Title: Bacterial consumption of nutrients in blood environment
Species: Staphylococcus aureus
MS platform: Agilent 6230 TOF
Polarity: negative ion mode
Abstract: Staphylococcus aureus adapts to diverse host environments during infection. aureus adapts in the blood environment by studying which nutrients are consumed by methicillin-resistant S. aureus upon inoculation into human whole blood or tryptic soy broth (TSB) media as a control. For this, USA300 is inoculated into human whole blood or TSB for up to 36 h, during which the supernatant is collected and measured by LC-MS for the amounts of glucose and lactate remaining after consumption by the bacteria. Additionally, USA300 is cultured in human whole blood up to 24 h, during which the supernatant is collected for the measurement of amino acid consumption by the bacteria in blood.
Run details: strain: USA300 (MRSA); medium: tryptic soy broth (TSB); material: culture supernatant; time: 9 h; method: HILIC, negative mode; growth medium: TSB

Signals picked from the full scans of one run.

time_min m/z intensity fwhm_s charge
4.67 592.299 5.8e3 4 -
4.67 452.228 5.7e3 7 -
4.69 703.158 4.5e4 12 1
4.69 186.017 2.9e4 9 -
4.69 725.140 2.0e4 11 1
4.69 335.089 1.3e4 7 -
4.69 188.017 8.1e3 7 -
4.69 783.102 7.1e3 8 -
4.69 801.137 5.6e3 5 -
4.71 229.118 4.2e4 6 -
4.71 275.121 2.1e4 13 -
4.71 490.185 1.6e4 15 -
4.71 184.019 1.1e4 20 -
4.71 258.068 8.1e3 6 -
4.72 632.297 4.4e4 8 -
4.72 427.188 1.6e4 8 -
4.72 528.291 1.3e4 6 -
4.72 240.095 7.1e3 8 -
4.74 365.163 2.4e4 8 -
4.74 359.053 1.3e4 7 -
4.74 133.923 6.6e3 15 -
4.74 111.865 5.9e3 8 -
4.74 548.282 5.7e3 13 -
4.76 389.122 3.7e4 10 -
4.76 505.208 1.6e4 21 -
4.76 466.139 1.3e4 17 -
4.76 524.245 1.3e4 12 -
4.76 305.100 1.2e4 7 -
4.76 291.109 7.6e3 5 -
4.76 247.968 6.4e3 7 -
4.76 609.279 5.3e3 6 -
4.77 239.096 4.2e4 13 -
4.77 464.235 1.4e4 9 -
4.77 306.120 6.8e3 10 -
4.77 385.143 6.7e3 5 -
4.79 472.183 1.8e4 6 -
4.81 407.176 4.4e4 7 -
4.81 329.029 1.7e4 6 -
4.81 808.303 1.5e4 4 -
4.81 397.017 6.8e3 4 -
4.82 491.255 4.4e4 4 1
4.82 249.086 3.4e4 4 -
4.82 390.180 3.1e4 19 -
4.82 339.062 3.0e4 5 -
4.82 261.041 2.9e4 5 -
4.82 408.178 2.9e4 7 -
4.82 294.118 2.1e4 37 -
4.82 487.114 1.8e4 4 -
4.82 607.216 1.7e4 13 -
4.82 375.146 1.6e4 7 -
4.82 498.145 1.3e4 4 -
4.82 625.284 8.9e3 7 -
4.84 171.005 4.3e4 12 -
4.84 586.268 3.0e4 13 -
4.84 342.120 1.5e4 4 -
4.84 531.216 1.1e4 17 -
4.84 667.363 1.1e4 7 -
4.86 327.124 4.2e4 24 -
4.86 417.209 2.5e4 8 1
4.86 272.122 2.4e4 5 -
4.86 519.260 2.3e4 10 -
4.86 219.077 1.8e4 10 -
4.86 663.367 8.8e3 8 -
4.86 614.297 8.0e3 7 -
4.87 257.068 4.7e4 33 -
4.87 444.195 4.7e4 34 -
4.87 523.238 4.4e4 26 -
4.87 202.048 3.5e4 4 -
4.87 221.091 3.5e4 16 -
4.87 415.207 3.1e4 7 -
4.87 399.221 2.6e4 10 -
4.87 311.047 2.5e4 22 -
4.87 255.056 2.5e4 6 -
4.87 275.071 2.4e4 12 -
4.87 247.114 2.4e4 6 -
4.87 481.234 2.3e4 17 -
4.87 560.312 2.2e4 14 -
4.87 301.190 2.2e4 8 -
4.87 501.240 2.2e4 29 -
4.87 524.338 2.0e4 16 -
4.87 320.154 1.9e4 6 -
4.87 428.181 1.9e4 15 -
4.87 459.233 1.9e4 4 -
4.87 232.058 1.6e4 5 -
4.87 499.227 1.6e4 25 -
4.87 466.246 1.2e4 29 -
4.87 476.233 1.1e4 7 -
4.87 220.072 1.1e4 7 -
4.87 598.284 1.0e4 54 -
4.87 638.331 1.0e4 7 -
4.87 480.233 1.0e4 6 -
4.87 726.466 1.0e4 8 -
4.87 766.500 9.9e3 8 -
4.87 659.374 9.3e3 13 -
4.87 657.379 8.5e3 6 -
4.89 379.205 4.5e4 4 -
4.89 269.109 4.3e4 16 -
4.89 451.234 3.9e4 19 -
4.89 627.402 3.6e4 14 1
4.89 410.242 3.4e4 14 -
4.89 357.154 3.0e4 4 -
4.89 202.117 2.9e4 16 -
4.89 238.096 2.7e4 25 -
4.89 386.143 2.6e4 14 -
4.89 403.216 2.5e4 25 -
4.89 395.165 2.3e4 15 -
4.89 437.220 2.2e4 7 -
4.89 483.221 2.1e4 24 -
4.89 341.130 2.0e4 16 -
4.89 524.256 1.7e4 8 -
4.89 529.261 1.3e4 5 -
4.89 335.089 1.2e4 15 -
4.89 595.374 1.2e4 7 -
4.89 385.240 1.1e4 15 -
4.89 672.393 1.1e4 7 -
4.89 756.473 9.3e3 8 -
4.89 694.444 8.7e3 8 -
4.89 333.072 7.9e3 7 -
4.91 232.120 4.3e4 8 -
4.91 456.231 4.1e4 9 -
4.91 345.125 3.7e4 22 -
4.91 514.308 2.8e4 7 1
4.91 270.096 2.7e4 7 -
4.91 539.140 2.1e4 17 -
4.91 645.365 1.8e4 15 1
4.91 311.099 1.0e4 12 -
4.92 467.229 2.8e4 9 -
4.92 781.517 1.8e4 5 -
4.92 316.043 1.7e4 5 -
4.92 543.254 1.2e4 16 -
4.94 579.321 4.4e4 13 -
4.94 503.283 3.5e4 7 1
4.94 613.308 2.0e4 19 -
4.94 218.040 2.0e4 7 -
4.94 566.283 1.8e4 14 -
4.96 580.319 3.0e4 4 -
4.96 226.074 2.5e4 5 -
4.96 548.298 2.4e4 14 -
4.96 718.412 2.2e4 15 -
4.96 380.096 2.1e4 17 -
4.96 685.385 1.9e4 21 -
4.96 585.280 1.9e4 10 -
4.96 606.308 1.5e4 10 -
4.96 752.404 1.3e4 19 -
4.96 631.374 1.3e4 9 -
4.96 618.326 1.2e4 7 -
4.96 628.312 1.2e4 8 -
4.96 614.304 1.2e4 14 -
4.96 605.322 1.2e4 10 -
4.96 652.332 1.1e4 12 -
4.96 611.287 1.0e4 8 -
4.96 537.231 9.8e3 14 -
4.97 776.453 4.5e4 6 1
4.97 443.249 4.0e4 16 -
4.97 507.249 4.0e4 11 -
4.97 735.392 3.7e4 5 1
4.97 574.348 3.4e4 12 -
4.97 424.125 3.2e4 5 -
4.97 402.159 3.0e4 11 -
4.97 479.239 2.9e4 9 -
4.97 478.211 2.8e4 5 -
4.97 671.396 2.7e4 19 -
4.97 493.235 2.6e4 45 1
4.97 586.292 2.6e4 9 -
4.97 547.301 2.5e4 19 -
4.97 509.249 2.4e4 8 1
4.97 661.385 2.2e4 6 -
4.97 604.309 2.2e4 9 -
4.97 469.227 2.2e4 15 -
4.97 428.186 2.1e4 10 -
4.97 610.297 2.0e4 19 -
4.97 696.426 1.9e4 13 -
4.97 385.164 1.8e4 7 -
4.97 508.260 1.7e4 13 -
4.97 480.219 1.7e4 11 -
4.97 458.191 1.7e4 5 -
4.97 603.360 1.5e4 12 -
4.97 601.253 1.4e4 8 -
4.97 636.323 1.3e4 15 -
4.97 782.416 1.2e4 5 -
4.97 672.381 1.2e4 10 -
4.97 575.336 1.1e4 5 -
4.97 703.396 1.1e4 4 -
4.97 594.301 1.1e4 7 -
4.97 677.364 1.1e4 5 -
4.97 663.360 1.0e4 6 -
4.97 555.255 1.0e4 8 -
4.97 632.344 9.0e3 6 -
4.99 431.281 3.4e4 5 -
4.99 417.264 3.2e4 5 -
4.99 517.340 2.4e4 5 -
4.99 538.355 2.3e4 7 -
4.99 529.251 2.0e4 7 -
4.99 689.377 1.0e4 8 -
5.01 370.151 4.3e4 8 -
5.01 230.011 3.9e4 8 -
5.01 287.120 3.0e4 12 -
5.01 382.179 2.8e4 7 -
5.01 317.092 2.5e4 27 -
5.01 589.196 2.2e4 5 -
5.01 381.177 2.0e4 7 -
5.01 166.063 2.0e4 5 -
5.01 461.083 1.9e4 5 -
5.01 622.293 1.9e4 9 -
5.01 228.142 1.8e4 13 -
5.01 371.160 1.4e4 12 -
5.01 396.035 1.3e4 4 -
5.01 754.334 1.3e4 4 -
5.01 628.297 1.2e4 6 -
5.01 729.277 1.0e4 5 -
5.01 675.361 7.9e3 6 -
5.02 514.313 3.7e4 9 -
5.02 621.196 3.1e4 8 -
5.02 613.387 3.0e4 13 1
5.02 130.086 2.6e4 9 -
5.02 313.094 2.5e4 7 -
5.02 386.147 2.5e4 8 -
5.02 416.165 2.3e4 4 -
5.02 238.099 2.0e4 6 -
5.02 626.295 1.9e4 17 -
5.02 291.117 1.8e4 5 -
5.02 655.177 1.4e4 8 -
5.02 455.104 1.3e4 6 -
5.02 550.353 1.3e4 5 -
5.02 670.163 1.2e4 4 -
5.02 432.190 1.1e4 5 -
5.02 226.080 9.5e3 4 -
5.02 391.108 9.1e3 4 -
5.02 290.127 8.5e3 4 -
5.02 549.242 8.5e3 8 -
5.04 308.109 4.5e4 14 -
5.04 346.075 4.3e4 5 1
5.04 299.048 4.2e4 7 -
5.04 669.395 4.1e4 13 -
5.04 427.185 3.1e4 15 -
5.04 270.143 3.0e4 5 -
5.04 251.028 2.7e4 7 -
5.04 202.071 2.4e4 6 -
5.04 173.011 2.3e4 5 -
5.04 137.034 2.3e4 6 -
5.04 511.238 2.1e4 17 -
5.04 541.140 2.1e4 13 -
5.04 564.290 1.6e4 12 -
5.04 416.216 1.4e4 4 -
5.04 439.287 1.4e4 6 -
5.04 176.089 1.4e4 9 -
5.04 183.039 1.2e4 4 -
5.04 278.100 1.2e4 4 -
5.04 320.145 1.1e4 13 -
5.04 200.027 1.1e4 4 -
5.04 274.106 1.0e4 6 -
5.04 188.054 9.7e3 4 -
5.06 440.197 4.1e4 17 -
5.06 491.240 3.8e4 14 -
5.06 355.137 3.8e4 16 -
5.06 572.298 3.4e4 13 -
5.06 474.283 3.2e4 16 -
5.06 310.099 3.1e4 9 -
5.06 519.263 3.0e4 11 -
5.06 251.107 3.0e4 17 -
5.06 369.174 2.6e4 41 -
5.06 586.286 2.4e4 5 -
5.06 174.076 2.2e4 10 -
5.06 250.102 1.9e4 8 -
5.06 184.020 1.7e4 6 -
5.06 215.138 1.7e4 6 -
5.06 176.055 1.3e4 8 -
5.06 595.377 1.3e4 5 -
5.06 535.255 1.2e4 9 -
5.06 597.287 1.1e4 22 -
5.06 466.223 1.0e4 5 -
5.06 803.434 9.0e3 9 -
5.07 538.264 3.9e4 11 -
5.07 497.220 3.9e4 10 -
5.07 495.208 3.9e4 7 -
5.07 790.295 2.9e4 6 1
5.07 467.218 2.9e4 7 1
5.07 246.026 2.3e4 9 -
5.07 194.048 2.3e4 6 -
5.07 506.253 2.3e4 18 -
5.07 623.337 2.0e4 5 -
5.07 591.322 1.9e4 21 -
5.07 594.277 1.9e4 6 -
5.07 550.265 1.9e4 5 -
5.07 483.205 1.7e4 5 -
5.07 705.227 1.6e4 7 -
5.07 645.345 1.6e4 7 -
5.07 496.308 1.6e4 20 -
5.07 631.357 1.4e4 8 -
5.07 522.248 1.3e4 4 -
5.07 624.303 1.3e4 7 -
5.07 612.288 1.2e4 9 -
5.07 637.327 1.1e4 8 -
5.07 543.247 1.0e4 7 -
5.09 392.113 4.5e4 6 -
5.09 331.113 3.8e4 11 -
5.09 617.379 3.6e4 18 1
5.09 439.199 3.3e4 9 -
5.09 530.281 3.2e4 4 -
5.09 260.038 2.9e4 6 -
5.09 423.198 2.6e4 5 -
5.09 417.211 2.5e4 4 -
5.09 280.107 2.4e4 10 -
5.09 88.040 2.3e4 8 -
5.09 486.262 2.0e4 8 -
5.09 172.019 1.9e4 4 -
5.09 719.372 1.7e4 5 1
5.09 651.340 1.5e4 14 -
5.09 707.352 1.2e4 6 -
5.09 102.055 1.0e4 6 -
5.09 804.412 9.4e3 4 -
5.11 562.298 4.2e4 6 -
5.11 518.311 4.0e4 8 -
5.11 629.352 3.2e4 4 -
5.11 516.270 3.1e4 4 -
5.11 448.228 3.0e4 6 -
5.11 492.247 2.2e4 12 -
5.11 564.284 2.2e4 6 -
5.11 404.136 2.1e4 6 -
5.11 677.356 2.0e4 7 1
5.11 661.382 2.0e4 4 -
5.11 659.356 1.5e4 6 -
5.11 746.406 1.2e4 7 -
5.11 303.141 1.1e4 5 -
5.11 566.273 1.1e4 4 -
5.11 621.309 1.0e4 5 -
5.11 760.416 7.7e3 4 -
5.12 657.334 4.6e4 4 -
5.12 714.435 3.2e4 5 -
5.12 682.376 2.6e4 4 1
5.12 716.415 1.5e4 4 -
5.12 672.393 1.2e4 11 -
5.12 748.405 9.4e3 4 -
5.12 774.422 9.1e3 5 -
5.12 778.395 9.1e3 4 -
5.14 670.405 3.2e4 12 -
5.14 601.350 2.8e4 4 -
5.14 843.477 1.5e4 5 -
5.16 767.464 2.2e4 4 -
5.16 375.219 2.0e4 5 -
5.16 357.210 1.5e4 9 -
5.16 337.063 6.0e3 6 -
5.17 551.318 3.5e4 3 -
5.17 304.150 3.4e4 6 -
5.17 437.271 2.9e4 7 -
5.17 373.206 2.8e4 8 -
5.17 482.296 2.4e4 4 -
5.17 274.140 2.1e4 5 -
5.19 284.160 4.0e4 4 -
5.19 451.216 3.5e4 3 -
5.19 295.139 3.4e4 9 -
5.19 214.032 3.3e4 5 -
5.19 159.076 3.2e4 4 -
5.19 260.124 2.6e4 3 -
5.19 704.360 1.9e4 3 -
5.19 189.088 1.5e4 4 -
5.19 281.111 1.4e4 4 -
5.19 326.134 1.2e4 6 -
5.19 145.061 9.5e3 3 -
5.19 200.016 7.8e3 5 -
5.21 236.014 2.7e4 4 -
5.21 304.002 2.5e4 4 -
5.21 371.989 2.2e4 4 -
5.21 643.938 2.1e4 4 -
5.21 507.964 1.9e4 4 -
5.21 439.976 1.8e4 4 -
5.21 711.924 1.8e4 4 -
5.21 575.951 1.7e4 4 -
5.21 779.913 1.6e4 4 -
5.21 847.900 1.2e4 3 -
5.21 289.986 7.7e3 4 -
5.21 718.397 7.1e3 4 -
5.21 396.103 5.9e3 10 -
5.24 996.821 4.3e4 27 1
5.24 1064.808 3.7e4 26 1
5.24 1132.796 3.3e4 23 1
5.24 690.878 3.1e4 47 1
5.24 826.853 2.6e4 46 -
5.24 894.840 2.4e4 25 -
5.24 962.827 2.2e4 5 -
5.24 1030.816 2.1e4 5 -
5.24 827.355 9.7e3 25 -
5.24 793.361 8.9e3 33 -
5.24 691.381 8.7e3 43 2
5.24 725.374 8.5e3 44 -
5.24 895.343 8.1e3 42 -
5.24 1031.317 8.0e3 23 -
5.24 554.904 7.3e3 25 -
5.24 1133.298 7.3e3 5 2
5.25 622.891 2.4e4 49 -
5.25 295.051 1.3e4 5 -
5.25 363.038 9.6e3 5 -
5.25 318.067 9.0e3 5 -
5.25 623.393 7.4e3 24 -
5.25 1099.308 6.5e3 5 -
5.27 998.362 1.3e4 8 1
5.27 1100.343 1.2e4 8 1
5.27 1066.350 1.2e4 8 2
5.27 525.230 1.2e4 5 -
5.27 1134.338 9.9e3 8 2
